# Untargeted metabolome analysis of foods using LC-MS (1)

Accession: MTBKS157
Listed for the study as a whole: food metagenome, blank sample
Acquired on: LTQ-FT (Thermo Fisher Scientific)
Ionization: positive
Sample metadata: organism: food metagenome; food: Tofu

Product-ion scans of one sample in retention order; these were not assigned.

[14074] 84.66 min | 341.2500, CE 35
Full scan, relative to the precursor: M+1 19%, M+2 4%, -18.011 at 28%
120.9629/2;
128.9086/1;
130.8663/1;
136.9061/1;
195.0954/5;
247.3058/2;
268.9802/1;
307.2664/5;
311.7242/2;
312.3794/1;
325.3226/100;
326.3827/1;
332.2681/1

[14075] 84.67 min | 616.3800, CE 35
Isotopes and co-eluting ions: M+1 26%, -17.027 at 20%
207.0524/3;
230.0271/6;
251.0273/8;
293.1937/4;
309.0970/8;
323.2055/7;
367.0490/28;
367.7869/5;
389.3026/3;
407.1302/3;
425.0952/13;
427.4204/4;
465.1644/7;
468.2339/3;
483.1790/50;
497.2010/7;
523.1912/2;
541.1635/62;
555.2301/3;
563.4196/4;
580.1723/2;
580.9446/3;
598.4134/21;
599.1838/100

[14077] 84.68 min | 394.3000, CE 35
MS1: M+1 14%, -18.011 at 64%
153.1555/23;
185.1631/16;
204.0526/7;
218.9985/8;
245.2312/20;
249.1240/9;
253.1553/39;
255.2601/44;
263.2646/10;
271.3378/50;
282.2579/42;
283.3032/29;
294.1515/9;
306.2568/8;
323.1208/17;
334.1703/20;
335.3037/25;
340.8609/27;
348.3526/14;
376.4249/100;
377.2705/42;
385.9651/11

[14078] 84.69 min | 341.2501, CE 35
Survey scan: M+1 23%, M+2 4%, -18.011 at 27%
206.9988/2;
249.1881/2;
283.3108/1;
294.2635/2;
298.2702/1;
301.1785/2;
307.3250/7;
325.2982/100

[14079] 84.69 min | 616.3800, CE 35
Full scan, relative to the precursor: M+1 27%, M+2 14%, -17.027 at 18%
251.1463/9;
263.0736/3;
309.1710/6;
321.0267/1;
323.2451/4;
367.3260/12;
381.1710/3;
385.4133/2;
407.1400/3;
409.4590/1;
422.9759/6;
424.8980/13;
439.3788/2;
476.2213/3;
483.1672/46;
484.2521/3;
509.4732/2;
514.3884/1;
538.8733/2;
541.1426/45;
555.2480/9;
563.1750/3;
571.8963/2;
572.6493/1;
581.4669/4;
597.5804/4;
598.7272/52;
599.3450/100

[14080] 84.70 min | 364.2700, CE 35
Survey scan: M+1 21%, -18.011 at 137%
109.1262/14;
121.9121/13;
136.8509/37;
149.1111/17;
167.1199/9;
195.2523/20;
197.2432/8;
216.9794/20;
279.0093/7;
313.1470/19;
328.9338/17;
346.1989/97;
346.8983/100;
354.6626/16

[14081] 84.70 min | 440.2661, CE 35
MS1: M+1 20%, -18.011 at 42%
166.9864/6;
182.9726/4;
253.2725/8;
268.3346/9;
274.8491/4;
281.0695/14;
283.2818/5;
286.2093/4;
294.8370/9;
296.1264/9;
313.7036/5;
330.3343/4;
333.2828/12;
347.1460/5;
350.3943/5;
353.3814/4;
366.0255/12;
386.9947/7;
391.4793/6;
398.4632/7;
399.3861/6;
403.3638/10;
404.8578/12;
416.7253/5;
421.2903/19;
422.2061/100;
423.1123/23;
425.6881/10

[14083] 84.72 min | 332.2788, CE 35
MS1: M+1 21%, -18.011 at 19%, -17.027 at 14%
98.9126/4;
115.8732/4;
124.9086/18;
127.1701/3;
128.0565/9;
134.8218/6;
149.0489/22;
169.2156/12;
172.8615/3;
182.9663/12;
211.1119/10;
212.1512/4;
225.2108/39;
235.1167/6;
237.1216/5;
239.1860/28;
241.3062/24;
243.2398/25;
254.9251/5;
261.2086/7;
267.2056/7;
268.1456/9;
283.1059/18;
297.2867/34;
300.2759/7;
300.9014/7;
314.1867/100;
315.0035/43

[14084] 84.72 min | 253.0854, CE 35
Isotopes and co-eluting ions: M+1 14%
109.0793/5;
115.0497/14;
122.8668/8;
129.0362/33;
135.1674/22;
136.9668/15;
139.8277/4;
150.9850/90;
155.0442/6;
158.9732/4;
162.0801/14;
164.8712/42;
171.0797/7;
179.0501/6;
183.1747/8;
195.2138/38;
197.1767/14;
207.0330/39;
212.0027/6;
217.1603/78;
225.1265/48;
235.2060/100;
238.0617/27

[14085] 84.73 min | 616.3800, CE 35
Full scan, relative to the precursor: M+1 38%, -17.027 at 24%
207.2122/4;
247.0912/4;
251.1403/5;
265.2175/3;
271.0586/2;
291.1709/2;
309.0903/14;
323.3709/8;
326.6882/3;
349.2174/6;
364.2499/3;
367.0711/14;
389.9033/1;
407.0385/5;
421.2303/2;
422.8789/3;
425.1646/5;
439.3846/8;
464.8380/3;
483.2695/27;
509.6934/1;
523.3007/5;
541.1284/50;
556.6422/2;
563.1511/7;
580.1549/3;
581.2436/14;
599.1766/100

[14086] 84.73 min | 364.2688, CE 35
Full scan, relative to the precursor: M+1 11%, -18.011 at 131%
124.9482/9;
140.8902/23;
156.8616/14;
203.1696/7;
333.2023/26;
334.9307/15;
341.4066/24;
346.2289/69;
346.9336/100

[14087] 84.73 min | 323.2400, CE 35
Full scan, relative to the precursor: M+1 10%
121.0472/27;
137.0943/15;
142.9057/11;
145.1214/11;
151.1219/13;
170.9739/22;
191.2259/41;
195.0962/26;
201.0370/21;
207.1757/25;
217.0056/14;
220.9561/24;
235.2878/22;
235.8999/15;
238.0755/12;
245.2168/26;
247.1051/30;
249.2265/20;
251.2701/15;
263.2818/11;
268.1365/19;
274.9316/11;
277.2224/21;
287.1834/13;
291.2967/11;
305.2164/100;
306.0305/16;
307.8009/19

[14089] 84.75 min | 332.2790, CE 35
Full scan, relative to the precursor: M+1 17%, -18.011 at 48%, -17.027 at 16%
109.1315/33;
113.0792/12;
120.9695/17;
127.0430/7;
145.0117/9;
149.0492/19;
154.9120/7;
170.1849/16;
177.0410/39;
197.2406/12;
203.0105/22;
209.0905/11;
244.2837/7;
254.9695/36;
261.3112/15;
272.9583/55;
279.3032/54;
282.2039/8;
286.7496/9;
295.8080/12;
297.0070/30;
298.3732/6;
300.9581/49;
314.1956/95;
315.1490/100

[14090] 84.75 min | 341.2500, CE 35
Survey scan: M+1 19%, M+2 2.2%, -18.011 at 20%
135.0641/2;
145.0476/2;
174.9952/1;
233.2775/1;
293.3265/1;
294.1467/2;
296.2925/2;
307.3634/2;
309.0841/1;
312.1824/5;
325.1905/100;
326.0532/2

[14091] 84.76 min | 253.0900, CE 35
81.0859/2;
82.9407/2;
94.9671/2;
116.9896/4;
120.0648/3;
129.0671/7;
137.0950/5;
147.1064/2;
151.0233/57;
152.1082/5;
152.8178/6;
154.9954/6;
156.8836/2;
161.0666/4;
171.0903/4;
177.0556/7;
182.1766/4;
183.0499/3;
185.1328/3;
196.1769/2;
197.0965/8;
209.2657/8;
211.1668/15;
217.0375/22;
223.2456/2;
225.2128/18;
235.1177/100;
238.1505/6

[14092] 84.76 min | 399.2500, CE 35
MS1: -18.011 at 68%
204.0712/13;
227.0194/16;
235.0984/17;
255.3086/15;
269.1125/93;
277.1048/17;
283.3495/28;
285.1873/19;
311.2751/11;
339.7301/18;
341.1596/47;
363.4348/49;
381.3984/100;
390.2039/46

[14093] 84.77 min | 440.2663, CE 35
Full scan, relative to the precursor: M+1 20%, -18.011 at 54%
135.0846/3;
143.1329/16;
163.1187/10;
183.1676/4;
189.0590/17;
199.1539/6;
215.0448/4;
219.0862/7;
303.7907/5;
313.2137/10;
314.8923/4;
334.3184/8;
339.2879/7;
353.3317/4;
355.2851/6;
357.4153/10;
363.0629/7;
377.3568/3;
384.1714/6;
387.3166/16;
395.0047/13;
405.0521/11;
409.0703/4;
411.1793/3;
412.0242/14;
416.7851/23;
422.0003/100;
423.2377/15

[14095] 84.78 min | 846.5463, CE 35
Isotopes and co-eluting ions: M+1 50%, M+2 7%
233.1921/4;
527.2008/6;
673.9247/5;
688.3771/57;
689.5914/26;
728.5947/52;
729.5418/12;
747.3382/3;
792.5933/7;
793.6075/16;
810.5062/54;
811.5678/79;
812.1971/3;
828.6610/100;
829.6856/79

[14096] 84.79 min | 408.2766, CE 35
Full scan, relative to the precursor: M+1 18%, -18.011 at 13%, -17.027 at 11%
120.9448/6;
157.1942/4;
171.0930/4;
173.0089/4;
179.0151/8;
181.1739/4;
185.1293/4;
189.2136/5;
211.1713/5;
219.2394/7;
251.1272/4;
252.0904/8;
257.0448/6;
265.2063/17;
273.2001/9;
281.0409/8;
283.3145/5;
285.1527/7;
323.2266/30;
341.3728/60;
355.4379/7;
359.0952/10;
367.0422/16;
372.9464/21;
385.0115/4;
390.3398/100;
391.3963/21;
393.3840/3

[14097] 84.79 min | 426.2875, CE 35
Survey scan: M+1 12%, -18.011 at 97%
136.8738/8;
147.0057/4;
168.9876/4;
183.0497/2;
199.0551/3;
200.9668/6;
261.0408/4;
262.1479/7;
273.1877/7;
294.2043/6;
298.3732/3;
300.9155/2;
312.2884/3;
314.1169/4;
332.2865/3;
333.3965/6;
345.1527/4;
367.8550/7;
372.4471/4;
380.3106/11;
381.3061/4;
382.0856/9;
390.9397/11;
398.9897/4;
403.2435/4;
408.1859/100;
409.2395/20;
411.3244/9

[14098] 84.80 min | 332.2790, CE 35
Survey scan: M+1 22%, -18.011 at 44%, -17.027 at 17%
119.0545/9;
133.0773/12;
149.1051/14;
161.1468/18;
163.0322/34;
188.8588/21;
195.2424/17;
206.9193/14;
223.1501/55;
226.9863/42;
233.1525/18;
239.2248/59;
253.1138/21;
253.7853/44;
255.1528/95;
268.9703/15;
270.0950/42;
279.2923/68;
283.1299/100;
296.2215/21;
297.2067/24;
301.3102/28;
314.2364/71;
314.8595/14;
328.6791/33

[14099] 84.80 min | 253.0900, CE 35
94.9543/7;
96.9589/10;
104.8982/7;
109.0520/5;
113.1394/7;
121.0194/7;
123.0307/5;
127.9555/5;
129.1269/5;
141.0663/6;
150.9194/99;
152.1421/13;
155.1988/8;
170.9447/13;
182.1535/4;
183.0685/17;
193.1003/6;
197.0803/18;
199.2461/9;
207.1374/21;
208.9527/8;
210.9498/49;
217.2122/51;
223.1163/5;
224.1602/11;
225.0883/35;
232.1310/9;
235.1411/100

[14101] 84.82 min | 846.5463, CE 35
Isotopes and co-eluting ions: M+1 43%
597.2049/5;
688.4829/32;
689.4811/28;
728.5364/11;
729.5948/11;
730.3682/3;
747.6818/2;
788.2092/1;
792.5162/12;
793.5482/10;
806.1638/10;
810.6362/39;
811.3126/45;
812.0235/1;
828.5793/100;
829.6332/60

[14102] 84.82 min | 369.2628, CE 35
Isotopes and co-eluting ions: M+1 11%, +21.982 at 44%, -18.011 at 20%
124.8851/1;
130.9598/1;
157.0796/2;
171.0745/1;
192.0240/1;
197.0136/2;
229.1339/1;
238.9538/1;
251.1685/2;
255.2380/2;
263.0406/2;
266.1166/1;
267.2307/1;
271.2701/1;
277.3116/2;
281.3350/3;
283.3061/1;
284.2100/1;
311.3737/2;
322.8856/1;
327.1286/4;
328.0200/2;
333.2385/6;
338.2980/2;
351.2180/100

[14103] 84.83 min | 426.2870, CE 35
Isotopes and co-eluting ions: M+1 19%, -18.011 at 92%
184.1037/2;
200.1049/7;
218.1629/7;
223.7765/6;
255.1240/6;
257.2525/3;
301.0607/3;
308.2238/3;
313.1403/4;
314.3825/4;
325.0493/3;
327.3297/6;
328.3648/5;
339.3259/12;
340.2413/5;
356.3890/2;
367.8633/15;
370.4368/4;
377.0658/5;
380.1759/5;
385.1582/4;
390.1503/11;
390.8513/9;
392.1605/3;
393.2719/3;
407.2696/10;
408.1389/100;
411.1706/4

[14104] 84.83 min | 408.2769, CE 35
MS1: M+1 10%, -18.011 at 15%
164.9951/4;
170.8058/6;
172.9193/5;
195.1010/4;
226.0794/3;
226.9997/6;
242.7433/4;
263.1799/5;
265.0985/14;
277.1801/9;
295.2773/7;
299.8165/6;
310.3856/6;
313.3761/6;
323.3631/37;
328.7430/6;
337.1175/8;
341.1552/72;
343.1013/6;
345.3621/4;
348.9535/5;
355.2091/9;
357.4077/10;
359.1300/7;
367.0573/10;
373.0463/8;
390.1950/100;
390.9467/44

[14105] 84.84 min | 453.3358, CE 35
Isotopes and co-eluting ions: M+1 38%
159.0089/2;
170.9551/1;
173.0661/4;
183.1516/1;
187.0840/2;
203.0328/1;
205.2002/1;
213.2459/3;
217.2017/1;
233.1036/4;
247.0780/1;
405.4057/2;
407.3364/3;
412.1342/2;
417.3919/9;
435.2785/100;
436.1479/2;
444.2710/3

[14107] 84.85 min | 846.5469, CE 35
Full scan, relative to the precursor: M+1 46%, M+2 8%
393.2788/2;
403.1565/4;
516.5453/3;
629.6016/1;
643.1465/2;
688.4258/84;
689.5105/36;
704.5211/2;
728.4468/56;
729.4921/53;
746.7566/1;
773.4833/4;
792.4232/15;
793.4039/16;
810.5587/66;
811.5242/61;
812.1296/1;
819.5099/2;
828.5193/100;
829.5391/90

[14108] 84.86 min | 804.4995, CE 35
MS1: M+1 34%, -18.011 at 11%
491.4664/4;
523.3837/4;
527.3256/4;
545.4650/4;
546.4413/17;
563.4135/6;
586.4515/39;
587.7241/4;
609.3350/6;
614.4723/5;
627.4598/6;
628.2653/12;
632.1686/5;
645.4156/10;
650.3992/4;
663.2617/11;
668.4807/43;
670.4963/3;
672.3239/16;
686.4077/46;
710.2243/5;
725.5262/5;
733.5530/4;
750.3979/14;
768.2862/45;
768.9460/8;
786.3168/100;
787.3560/11

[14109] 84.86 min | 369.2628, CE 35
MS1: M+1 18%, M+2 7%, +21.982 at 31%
139.0130/1;
141.9643/1;
175.9854/1;
180.9174/2;
211.1876/4;
213.2704/1;
228.9316/2;
235.2545/3;
239.1041/1;
249.2921/1;
265.2563/2;
295.3274/1;
309.3587/2;
315.0768/1;
323.1627/2;
324.3572/3;
327.2696/4;
328.2896/1;
351.3289/100
